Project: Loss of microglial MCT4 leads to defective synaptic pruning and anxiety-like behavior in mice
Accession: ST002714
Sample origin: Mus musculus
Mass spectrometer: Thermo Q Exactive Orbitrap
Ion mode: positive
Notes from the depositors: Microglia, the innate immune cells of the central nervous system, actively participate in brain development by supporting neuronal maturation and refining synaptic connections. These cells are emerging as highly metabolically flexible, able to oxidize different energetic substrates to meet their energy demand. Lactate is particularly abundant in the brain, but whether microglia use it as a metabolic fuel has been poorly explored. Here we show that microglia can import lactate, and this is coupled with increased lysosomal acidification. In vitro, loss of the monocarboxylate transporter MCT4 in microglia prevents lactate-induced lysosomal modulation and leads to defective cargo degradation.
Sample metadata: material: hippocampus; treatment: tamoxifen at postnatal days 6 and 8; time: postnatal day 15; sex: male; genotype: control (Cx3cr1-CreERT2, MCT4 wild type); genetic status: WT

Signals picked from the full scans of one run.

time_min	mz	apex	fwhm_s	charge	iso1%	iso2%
0.63	208.884	1.9e6	1	-	-	-
0.63	174.938	1.8e6	2	-	-	-
0.63	562.797	1.7e6	1	-	-	-
0.63	428.820	1.5e6	1	-	-	-
0.63	646.759	1.5e6	1	-	-	-
0.63	84.911	1.4e6	2	-	-	-
0.63	662.733	1.4e6	1	-	-	-
0.63	512.782	1.3e6	1	-	-	-
0.63	730.720	1.2e6	1	-	-	-
0.63	192.910	1.2e6	1	-	-	-
0.63	360.833	1.0e6	1	-	-	-
0.63	496.808	1.0e6	1	-	-	-
0.63	344.859	9.8e5	1	-	-	-
0.63	714.746	9.5e5	1	-	-	-
0.63	79.990	8.1e5	1	-	-	-
0.63	412.846	7.9e5	1	-	-	-
0.63	798.708	7.3e5	1	-	-	-
0.64	90.055	1.0e6	2	-	-	-
0.64	201.934	1.0e7	1	-	-	-
0.64	185.960	8.4e6	1	-	-	-
0.64	86.060	4.3e6	2	-	-	-
0.64	222.988	3.8e6	1	-	-	-
0.64	207.014	3.7e6	1	-	-	-
0.64	169.986	3.2e6	1	-	-	-
0.64	84.044	2.6e6	2	-	-	-
0.64	179.982	2.1e6	2	-	-	-
0.64	219.027	1.9e6	1	-	-	-
0.64	364.904	1.6e6	1	-	-	-
0.64	203.932	1.3e6	1	-	-	-
0.65	185.032	2.0e7	1	1	5	6
0.65	163.978	1.9e7	2	-	-	-
0.65	105.110	1.6e7	1	1	2	-
0.65	106.050	1.2e7	2	1	3	-
0.65	169.059	9.3e6	1	-	-	-
0.65	222.029	5.6e6	1	-	-	-
0.65	76.039	5.5e6	2	-	-	-
0.65	206.055	2.7e6	2	-	-	-
0.65	203.053	1.8e6	2	-	-	-
0.65	151.048	1.0e6	2	-	-	-
0.65	435.989	9.9e5	2	-	-	-
0.65	165.976	9.7e5	2	-	-	-
0.65	150.000	8.3e5	2	-	-	-
0.65	296.066	7.0e5	1	-	-	-
0.66	104.071	2.5e8	2	1	4	-
0.66	130.050	1.7e8	2	1	5	1
0.66	147.077	1.6e8	2	1	5	1
0.66	87.044	5.2e7	1	1	3	-
0.66	184.073	4.9e7	2	1	5	-
0.66	134.045	2.1e7	3	1	4	-
0.66	120.066	1.3e7	2	-	-	-
0.66	69.034	3.7e6	1	-	-	-
0.66	88.039	2.7e6	5	-	-	-
0.66	398.033	2.5e6	2	-	-	-
0.66	137.071	2.4e6	1	-	-	-
0.66	539.022	2.3e6	1	-	-	-
0.66	414.008	2.1e6	2	-	-	-
0.66	258.110	2.1e6	2	-	-	-
0.66	523.048	2.0e6	2	-	-	-
0.66	176.103	1.9e6	2	-	-	-
0.66	293.145	1.6e6	1	-	-	-
0.66	159.077	1.5e6	1	-	-	-
0.66	101.071	1.4e6	2	-	-	-
0.66	773.078	1.3e6	1	-	-	-
0.66	273.018	1.3e6	2	-	-	-
0.66	517.070	1.2e6	2	-	-	-
0.66	522.120	1.1e6	2	-	-	-
0.66	267.041	1.0e6	3	-	-	-
0.66	80.050	1.0e6	2	-	-	-
0.66	171.077	9.8e5	2	-	-	-
0.66	110.027	9.7e5	2	-	-	-
0.66	429.970	9.0e5	2	-	-	-
0.66	231.064	8.5e5	1	-	-	-
0.66	123.515	8.0e5	2	-	-	-
0.66	414.037	7.0e5	2	-	-	-
0.66	509.089	6.9e5	2	-	-	-
0.66	104.107	2.4e8	1	1	0	-
0.66	148.061	2.2e8	2	1	5	1
0.66	162.113	8.3e7	2	1	6	-
0.66	126.022	6.3e7	3	1	2	4
0.66	84.044	1.9e7	2	1	3	-
0.66	102.055	8.5e6	2	1	4	-
0.66	142.027	6.2e6	3	-	-	-
0.66	523.104	3.8e6	1	-	-	-
0.66	273.075	3.5e6	2	-	-	-
0.66	251.037	3.3e6	2	-	-	-
0.66	118.061	2.3e6	1	-	-	-
0.66	220.968	1.9e6	3	-	-	-
0.66	186.017	1.5e6	2	-	-	-
0.66	648.119	1.5e6	1	-	-	-
0.66	259.059	1.5e6	2	-	-	-
0.66	131.501	1.4e6	3	-	-	-
0.66	295.114	8.3e5	2	-	-	-
0.66	398.090	7.7e5	2	-	-	-
0.66	149.058	7.0e5	2	-	-	-
0.67	90.055	3.4e7	2	1	3	-
0.67	129.066	5.4e6	2	-	-	-
0.67	427.095	1.0e6	2	-	-	-
0.67	140.507	8.5e5	3	-	-	-
0.67	191.103	8.2e5	2	-	-	-
0.67	420.072	7.1e5	2	-	-	-
0.67	132.077	3.6e9	1	1	4	-
0.67	133.074	3.8e7	1	1	3	-
0.67	263.146	1.4e7	1	1	9	-
0.67	114.066	1.4e7	1	1	5	-
0.67	74.060	6.1e6	1	-	-	-
0.67	170.033	5.9e6	1	-	-	-
0.67	154.059	4.4e6	1	-	-	-
0.67	136.049	2.5e6	2	-	-	-
0.67	72.056	2.1e6	1	-	-	-
0.67	249.156	2.1e6	1	-	-	-
0.67	170.043	1.9e6	3	-	-	-
0.67	315.142	1.1e6	1	-	-	-
0.67	122.028	1.0e6	2	-	-	-
0.67	115.050	8.9e5	1	-	-	-
0.67	214.051	8.7e5	3	-	-	-
0.67	276.119	7.5e5	2	-	-	-
0.68	116.071	4.1e7	2	1	5	-
0.68	98.984	3.1e6	1	-	-	-
0.68	70.065	1.7e6	2	-	-	-
0.68	310.113	1.3e6	2	-	-	-
0.68	332.095	7.9e5	2	-	-	-
0.69	348.070	1.8e7	2	1	9	-
0.69	244.093	5.4e6	1	1	11	-
0.69	112.051	3.6e6	1	-	-	-
0.69	134.117	1.2e6	1	-	-	-
0.69	370.052	9.0e5	1	-	-	-
0.69	247.042	2.3e6	3	1	11	-
0.69	74.097	1.6e6	1	-	-	-
0.70	277.103	4.1e6	2	-	-	-
0.70	136.062	1.6e6	2	-	-	-
0.70	137.046	1.5e8	2	1	5	1
0.70	308.091	7.7e7	2	1	10	4
0.70	160.133	2.3e7	2	1	7	-
0.70	118.086	2.0e7	2	1	5	-
0.70	182.081	1.3e7	2	1	8	-
0.70	269.088	1.1e7	2	1	10	-
0.70	204.123	9.8e6	2	1	10	-
0.70	72.081	4.9e6	2	-	-	-
0.70	177.040	4.2e6	2	1	6	14
0.70	136.076	3.5e6	2	1	8	-
0.70	146.093	3.0e6	2	-	-	-
0.70	165.055	2.6e6	1	-	-	-
0.70	284.099	1.9e6	2	-	-	-
0.70	192.160	1.9e6	2	-	-	-
0.70	138.043	1.7e6	1	-	-	-
0.70	153.041	1.7e6	1	-	-	-
0.70	123.044	1.6e6	2	-	-	-
0.70	152.057	1.6e6	1	-	-	-
0.70	268.104	1.6e6	2	-	-	-
0.70	113.035	1.5e6	2	-	-	-
0.70	307.083	1.5e6	2	2	27	-
0.70	130.087	1.1e6	2	-	-	-
0.70	145.097	1.0e6	2	-	-	-
0.70	141.019	9.7e5	2	-	-	-
0.70	119.049	8.4e5	1	-	-	-
0.70	162.076	7.9e5	2	-	-	-
0.70	400.158	7.8e5	2	-	-	-
0.70	147.044	7.6e5	1	-	-	-
0.71	176.056	1.6e7	3	1	6	-
0.71	349.055	5.5e6	3	1	11	-
0.71	146.027	4.7e6	3	1	6	6
0.71	158.045	4.4e6	3	1	5	-
0.71	330.073	4.2e6	2	1	8	5
0.71	159.028	3.0e6	3	1	6	-
0.71	241.155	2.7e6	1	-	-	-
0.71	133.032	2.7e6	1	-	-	-
0.71	291.070	2.5e6	2	1	10	-
0.71	307.044	2.5e6	2	1	9	-
0.71	346.047	2.0e6	2	-	-	-
0.71	194.118	1.7e6	2	-	-	-
0.71	214.011	1.7e6	2	-	-	-
0.71	364.065	1.6e6	4	-	-	-
0.71	261.058	1.1e6	4	1	10	-
0.71	149.024	1.1e6	3	-	-	-
0.71	175.002	9.8e5	2	-	-	-
0.71	229.155	9.1e5	2	-	-	-
0.71	271.985	8.3e5	3	-	-	-
0.71	248.149	7.8e5	1	-	-	-
0.71	199.021	7.0e5	2	-	-	-
0.71	98.984	6.1e6	8	-	-	-
0.71	153.139	8.1e5	2	-	-	-
0.72	125.987	2.0e6	2	-	-	-
0.72	140.011	8.3e5	6	-	-	-
0.72	83.061	1.4e7	2	-	-	-
0.72	172.957	3.4e6	3	1	3	28
0.72	220.019	7.2e5	10	-	-	-
0.73	98.512	9.9e6	3	-	-	-
0.73	81.521	2.8e6	2	-	-	-
0.74	102.034	1.3e7	3	-	-	-
0.74	132.102	9.6e6	3	1	5	-
0.74	90.526	6.9e6	4	-	-	-
0.74	124.059	2.8e6	10	-	-	-
0.74	86.097	2.5e6	3	1	5	-
0.74	138.996	1.1e6	6	-	-	-
0.74	97.534	9.3e5	6	-	-	-
0.74	105.520	8.4e5	7	-	-	-
0.75	89.507	3.7e6	5	-	-	-
0.75	81.521	2.9e6	4	-	-	-
0.75	110.522	1.5e6	4	-	-	-
0.76	123.055	4.5e7	10	-	-	-
